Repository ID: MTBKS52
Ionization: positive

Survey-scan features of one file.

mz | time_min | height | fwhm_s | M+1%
796.771 | 17.76 | 2.1e1 | 5 | -
197.976 | 17.76 | 2.0e1 | 5 | -
1181.736 | 17.76 | 1.9e1 | 4 | -
506.460 | 17.76 | 1.9e1 | 6 | -
650.854 | 17.76 | 1.8e1 | 5 | -
504.446 | 17.76 | 1.6e1 | 10 | -
704.698 | 17.77 | 4.6e1 | 6 | -
524.512 | 17.77 | 4.4e1 | 4 | -
586.523 | 17.77 | 3.2e1 | 3 | -
684.640 | 17.77 | 3.1e1 | 7 | -
508.482 | 17.77 | 3.1e1 | 5 | -
705.833 | 17.77 | 2.6e1 | 3 | -
1217.772 | 17.77 | 2.5e1 | 3 | -
528.555 | 17.77 | 1.9e1 | 4 | -
823.500 | 17.77 | 1.6e1 | 3 | -
538.530 | 17.78 | 5.4e1 | 11 | -
688.667 | 17.78 | 5.2e1 | 5 | -
534.500 | 17.78 | 4.6e1 | 12 | -
595.589 | 17.78 | 4.5e1 | 7 | -
589.542 | 17.78 | 4.4e1 | 8 | -
1285.766 | 17.78 | 2.6e1 | 3 | -
304.974 | 17.78 | 1.9e1 | 3 | -
494.473 | 17.78 | 1.9e1 | 8 | -
644.609 | 17.78 | 5.4e1 | 10 | -
537.512 | 17.78 | 3.7e1 | 3 | -
661.650 | 17.78 | 3.3e1 | 5 | -
716.715 | 17.78 | 3.0e1 | 4 | -
643.584 | 17.78 | 2.8e1 | 3 | -
521.479 | 17.78 | 2.1e1 | 4 | -
686.653 | 17.80 | 5.2e1 | 5 | -
326.878 | 17.80 | 2.7e1 | 10 | -
665.669 | 17.81 | 3.6e1 | 2 | -
404.805 | 17.82 | 4.4e1 | 3 | -
101.508 | 17.82 | 3.3e1 | 2 | -
102.507 | 17.83 | 5.0e1 | 2 | -
375.793 | 17.83 | 4.3e1 | 3 | -
140.957 | 17.83 | 5.3e1 | 8 | -
124.958 | 17.83 | 3.4e1 | 7 | -
487.737 | 17.83 | 2.3e1 | 4 | -
358.817 | 17.84 | 5.4e1 | 6 | -
370.832 | 17.84 | 4.6e1 | 7 | -
126.964 | 17.84 | 4.3e1 | 2 | -
178.989 | 17.84 | 2.6e1 | 6 | -
108.964 | 17.84 | 2.3e1 | 8 | -
459.745 | 17.86 | 2.0e1 | 5 | -
130.012 | 17.86 | 1.3e1 | 4 | -
556.673 | 17.86 | 1.3e1 | 3 | -
692.576 | 17.86 | 1.3e1 | 5 | -
554.679 | 17.86 | 1.3e1 | 3 | -
425.759 | 17.87 | 5.4e1 | 5 | -
397.738 | 17.87 | 2.8e1 | 5 | -
359.811 | 17.87 | 2.3e1 | 4 | -
311.820 | 17.87 | 1.6e1 | 4 | -
412.737 | 17.88 | 3.3e1 | 3 | -
525.685 | 17.88 | 3.2e1 | 4 | -
355.830 | 17.88 | 3.0e1 | 5 | -
215.884 | 17.88 | 2.0e1 | 5 | -
139.466 | 17.88 | 1.9e1 | 4 | -
368.828 | 17.88 | 1.2e1 | 3 | -
312.808 | 17.89 | 3.4e1 | 4 | -
448.708 | 17.89 | 1.9e1 | 4 | -
398.743 | 17.89 | 1.7e1 | 3 | -
735.486 | 17.89 | 1.3e1 | 4 | -
428.731 | 17.89 | 1.1e1 | 5 | -
131.932 | 17.89 | 4.9e1 | 5 | -
133.930 | 17.89 | 2.7e1 | 4 | -
199.981 | 17.90 | 4.6e1 | 3 | -
172.956 | 17.90 | 3.8e1 | 4 | -
293.853 | 17.90 | 2.9e1 | 5 | -
320.877 | 17.90 | 1.5e1 | 2 | -
270.891 | 17.91 | 5.2e1 | 3 | -
283.910 | 17.91 | 2.5e1 | 5 | -
167.988 | 17.91 | 1.5e1 | 6 | -
275.886 | 17.92 | 4.8e1 | 5 | -
156.967 | 17.92 | 3.7e1 | 7 | -
155.987 | 17.92 | 3.0e1 | 6 | -
158.001 | 17.92 | 2.5e1 | 5 | -
112.960 | 17.93 | 5.3e1 | 12 | -
453.782 | 17.93 | 4.2e1 | 4 | -
408.785 | 17.93 | 4.1e1 | 4 | -
420.787 | 17.93 | 3.6e1 | 3 | -
199.986 | 17.93 | 2.6e1 | 5 | -
126.963 | 17.94 | 3.5e1 | 2 | -
176.968 | 17.94 | 2.0e1 | 3 | -
363.790 | 17.94 | 1.8e1 | 6 | -
263.862 | 17.94 | 2.1e1 | 3 | -
184.969 | 17.96 | 3.5e1 | 5 | -
137.989 | 17.96 | 1.4e1 | 6 | -
210.923 | 17.97 | 5.4e1 | 7 | -
110.519 | 17.97 | 3.8e1 | 8 | -
350.873 | 17.97 | 3.0e1 | 4 | 34
146.972 | 17.97 | 2.0e1 | 5 | -
187.960 | 17.97 | 2.0e1 | 3 | -
225.898 | 17.97 | 1.2e1 | 6 | -
275.883 | 17.98 | 3.3e1 | 5 | -
213.885 | 17.98 | 1.8e1 | 5 | -
284.363 | 17.98 | 1.7e1 | 4 | -
127.458 | 17.98 | 1.4e1 | 3 | -
195.920 | 17.98 | 1.3e1 | 4 | -
310.852 | 17.99 | 3.9e1 | 6 | -
455.770 | 17.99 | 3.4e1 | 8 | -
223.914 | 17.99 | 2.5e1 | 4 | -
262.857 | 17.99 | 1.8e1 | 4 | -
138.999 | 17.99 | 1.2e1 | 2 | -
131.969 | 18.00 | 2.7e1 | 8 | -
109.021 | 18.00 | 1.8e1 | 10 | -
507.726 | 18.00 | 1.4e1 | 3 | -
134.473 | 18.00 | 1.3e1 | 4 | -
291.851 | 18.00 | 1.2e1 | 5 | -
405.792 | 18.00 | 2.3e1 | 9 | -
306.869 | 18.00 | 1.9e1 | 3 | -
500.761 | 18.00 | 1.6e1 | 5 | -
547.750 | 18.00 | 1.4e1 | 2 | -
121.961 | 18.00 | 1.0e1 | 5 | -
185.962 | 18.01 | 5.3e1 | 7 | -
131.931 | 18.01 | 1.9e1 | 4 | -
206.429 | 18.01 | 1.8e1 | 4 | -
191.928 | 18.01 | 1.3e1 | 5 | -
153.002 | 18.02 | 2.2e1 | 5 | -
127.455 | 18.02 | 1.7e1 | 3 | -
241.389 | 18.02 | 1.5e1 | 9 | -
461.747 | 18.02 | 1.0e1 | 6 | -
338.844 | 18.03 | 4.3e1 | 6 | -
386.832 | 18.03 | 3.4e1 | 4 | -
125.471 | 18.03 | 2.2e1 | 11 | -
180.994 | 18.03 | 1.0e1 | 8 | -
310.847 | 18.04 | 4.8e1 | 13 | -
223.908 | 18.04 | 2.6e1 | 3 | -
574.683 | 18.04 | 1.4e1 | 6 | -
136.463 | 18.05 | 1.3e1 | 8 | -
148.472 | 18.05 | 1.2e1 | 5 | -
173.949 | 18.05 | 1.0e1 | 6 | -
607.649 | 18.05 | 2.2e1 | 5 | -
683.555 | 18.05 | 1.0e1 | 4 | -
174.454 | 18.06 | 1.2e1 | 8 | -
410.777 | 18.07 | 2.5e1 | 11 | -
134.474 | 18.07 | 1.7e1 | 12 | -
187.959 | 18.07 | 1.6e1 | 6 | -
416.748 | 18.07 | 1.2e1 | 6 | -
105.954 | 18.07 | 9.8e0 | 7 | -
112.959 | 18.08 | 4.7e1 | 7 | -
305.870 | 18.08 | 3.9e1 | 7 | -
133.971 | 18.08 | 3.1e1 | 9 | -
386.829 | 18.08 | 2.9e1 | 4 | -
490.733 | 18.08 | 1.8e1 | 7 | -
287.887 | 18.09 | 4.8e1 | 7 | -
275.884 | 18.09 | 2.8e1 | 7 | -
301.837 | 18.09 | 1.7e1 | 6 | -
293.843 | 18.10 | 4.5e1 | 5 | -
110.518 | 18.10 | 1.9e1 | 4 | -
186.421 | 18.10 | 1.3e1 | 5 | -
291.868 | 18.10 | 1.3e1 | 6 | -
303.879 | 18.11 | 3.2e1 | 4 | -
149.957 | 18.11 | 1.8e1 | 7 | -
244.870 | 18.12 | 1.7e1 | 3 | -
230.889 | 18.13 | 1.3e1 | 7 | -
149.951 | 18.14 | 2.0e1 | 8 | -
310.852 | 18.15 | 4.1e1 | 6 | -
363.793 | 18.15 | 2.8e1 | 9 | -
276.901 | 18.15 | 1.8e1 | 6 | -
293.848 | 18.16 | 4.6e1 | 12 | -
117.935 | 18.16 | 2.7e1 | 11 | -
144.934 | 18.16 | 2.2e1 | 9 | -
191.927 | 18.17 | 1.1e1 | 4 | -
398.752 | 18.17 | 1.1e1 | 5 | -
169.985 | 18.18 | 1.5e1 | 3 | -
140.995 | 18.18 | 1.1e1 | 7 | -
111.021 | 18.19 | 3.4e1 | 11 | -
256.891 | 18.19 | 2.3e1 | 6 | -
304.895 | 18.19 | 2.0e1 | 3 | -
180.991 | 18.19 | 1.1e1 | 5 | -
117.963 | 18.20 | 1.5e1 | 2 | -
187.957 | 18.20 | 1.2e1 | 4 | -
195.922 | 18.20 | 1.2e1 | 3 | -
509.715 | 18.20 | 1.1e1 | 5 | -
261.867 | 18.20 | 1.0e1 | 4 | -
260.880 | 18.22 | 1.9e1 | 4 | -
276.899 | 18.22 | 1.7e1 | 5 | -
409.778 | 18.22 | 1.2e1 | 5 | -
146.984 | 18.22 | 1.0e1 | 4 | -
439.773 | 18.22 | 1.1e1 | 5 | -
184.985 | 18.23 | 1.9e1 | 6 | -
140.957 | 18.23 | 1.7e1 | 3 | -
159.966 | 18.24 | 4.8e1 | 4 | -
363.789 | 18.24 | 3.3e1 | 5 | -
263.866 | 18.25 | 2.8e1 | 6 | -
276.893 | 18.25 | 2.3e1 | 6 | -
143.960 | 18.26 | 4.8e1 | 35 | -
159.971 | 18.26 | 4.7e1 | 7 | -
408.787 | 18.26 | 3.1e1 | 3 | -
236.942 | 18.26 | 1.8e1 | 5 | -
262.868 | 18.26 | 1.1e1 | 4 | -
149.955 | 18.27 | 1.3e1 | 4 | -
112.019 | 18.27 | 1.2e1 | 6 | -
304.889 | 18.27 | 1.9e1 | 8 | -
275.887 | 18.27 | 1.6e1 | 4 | -
153.938 | 18.27 | 1.0e1 | 5 | -
256.895 | 18.28 | 1.7e1 | 5 | -
311.851 | 18.28 | 1.3e1 | 7 | -
112.959 | 18.29 | 3.0e1 | 4 | -
118.941 | 18.30 | 1.8e1 | 4 | -
310.848 | 18.31 | 3.7e1 | 7 | -
144.934 | 18.31 | 1.7e1 | 4 | -
135.950 | 18.33 | 1.7e1 | 4 | -
117.938 | 18.34 | 3.1e1 | 16 | -
363.792 | 18.35 | 2.7e1 | 4 | -
165.446 | 18.35 | 1.4e1 | 5 | -
145.929 | 18.36 | 3.1e1 | 5 | -
146.937 | 18.37 | 1.8e1 | 5 | -
131.971 | 18.37 | 1.5e1 | 2 | -
193.921 | 18.38 | 5.0e1 | 18 | -
408.791 | 18.39 | 2.3e1 | 5 | -
117.934 | 18.42 | 3.5e1 | 3 | -
111.971 | 18.43 | 3.0e1 | 8 | -
144.933 | 18.43 | 1.0e1 | 5 | -
193.925 | 18.43 | 4.1e1 | 5 | -
262.866 | 18.43 | 1.7e1 | 6 | -
310.853 | 18.45 | 1.7e1 | 6 | -
111.024 | 18.47 | 1.3e1 | 8 | -
145.934 | 18.48 | 4.8e1 | 10 | -
126.972 | 18.49 | 1.2e1 | 4 | -
263.868 | 18.50 | 2.2e1 | 7 | -
262.857 | 18.51 | 1.4e1 | 5 | -
140.962 | 18.51 | 1.0e1 | 5 | -
210.919 | 18.51 | 9.9e0 | 4 | -
163.940 | 18.52 | 1.6e1 | 3 | -
293.850 | 18.53 | 1.9e1 | 7 | -
100.935 | 18.54 | 1.9e1 | 13 | -
156.964 | 18.56 | 1.2e1 | 7 | -
263.863 | 18.57 | 2.6e1 | 6 | -
163.946 | 18.58 | 1.6e1 | 5 | -
131.976 | 18.59 | 1.0e1 | 9 | -
258.887 | 18.60 | 4.2e1 | 14 | -
139.964 | 18.60 | 3.6e1 | 8 | -
234.949 | 18.60 | 1.0e1 | 5 | -
107.954 | 18.61 | 2.1e1 | 12 | -
100.932 | 18.61 | 1.6e1 | 6 | -
116.943 | 18.61 | 1.1e1 | 4 | -
262.860 | 18.63 | 1.7e1 | 4 | -
140.960 | 18.63 | 1.1e1 | 7 | -
310.845 | 18.64 | 1.4e1 | 3 | -
112.960 | 18.64 | 1.4e1 | 5 | -
114.969 | 18.71 | 2.3e1 | 7 | -
154.967 | 18.71 | 1.2e1 | 6 | -
275.890 | 18.72 | 1.4e1 | 5 | -
143.959 | 18.76 | 4.1e1 | 12 | -
139.966 | 18.76 | 3.0e1 | 3 | -
100.933 | 18.76 | 2.1e1 | 19 | -
159.970 | 18.76 | 1.7e1 | 11 | -
154.964 | 18.77 | 1.5e1 | 3 | -
128.951 | 18.78 | 4.2e1 | 4 | -
117.937 | 18.81 | 4.8e1 | 43 | -
139.023 | 18.82 | 1.1e1 | 4 | -
154.970 | 18.82 | 1.0e1 | 5 | -
163.942 | 18.83 | 1.6e1 | 4 | -
182.965 | 18.86 | 1.3e1 | 5 | -
146.943 | 18.87 | 2.6e1 | 7 | -
258.884 | 18.88 | 2.6e1 | 4 | -
140.958 | 18.88 | 1.0e1 | 5 | -
145.933 | 18.90 | 4.8e1 | 8 | -
114.969 | 18.91 | 1.5e1 | 12 | -
195.914 | 18.91 | 1.3e1 | 8 | -
146.939 | 18.93 | 2.6e1 | 7 | -
139.966 | 18.99 | 2.2e1 | 6 | -
246.863 | 18.99 | 1.7e1 | 4 | -
235.878 | 18.99 | 1.0e1 | 6 | -
258.887 | 19.00 | 2.3e1 | 8 | -
142.965 | 19.01 | 2.2e1 | 4 | -
112.959 | 19.03 | 9.7e0 | 6 | -
139.023 | 19.04 | 1.0e1 | 6 | -
146.941 | 19.04 | 2.3e1 | 7 | -
139.962 | 19.05 | 2.0e1 | 4 | -
258.884 | 19.15 | 2.5e1 | 5 | -
100.934 | 19.15 | 1.7e1 | 17 | -
263.863 | 19.15 | 1.3e1 | 4 | -
159.965 | 19.15 | 1.1e1 | 9 | -
262.860 | 19.16 | 1.2e1 | 4 | -
128.953 | 19.18 | 4.1e1 | 20 | -
107.952 | 19.18 | 2.9e1 | 31 | -
100.930 | 19.18 | 1.4e1 | 3 | -
117.938 | 19.19 | 4.5e1 | 4 | -
139.967 | 19.23 | 1.6e1 | 6 | -
135.946 | 19.26 | 3.9e1 | 19 | -
146.939 | 19.26 | 2.5e1 | 18 | -
258.890 | 19.28 | 1.5e1 | 3 | -
145.931 | 19.29 | 4.4e1 | 3 | -
246.865 | 19.30 | 1.0e1 | 4 | -
143.963 | 19.35 | 2.7e1 | 5 | -
186.959 | 19.37 | 2.6e1 | 9 | -
186.956 | 19.42 | 2.5e1 | 4 | -
262.861 | 19.43 | 1.0e1 | 6 | -
163.940 | 19.44 | 2.1e1 | 4 | -
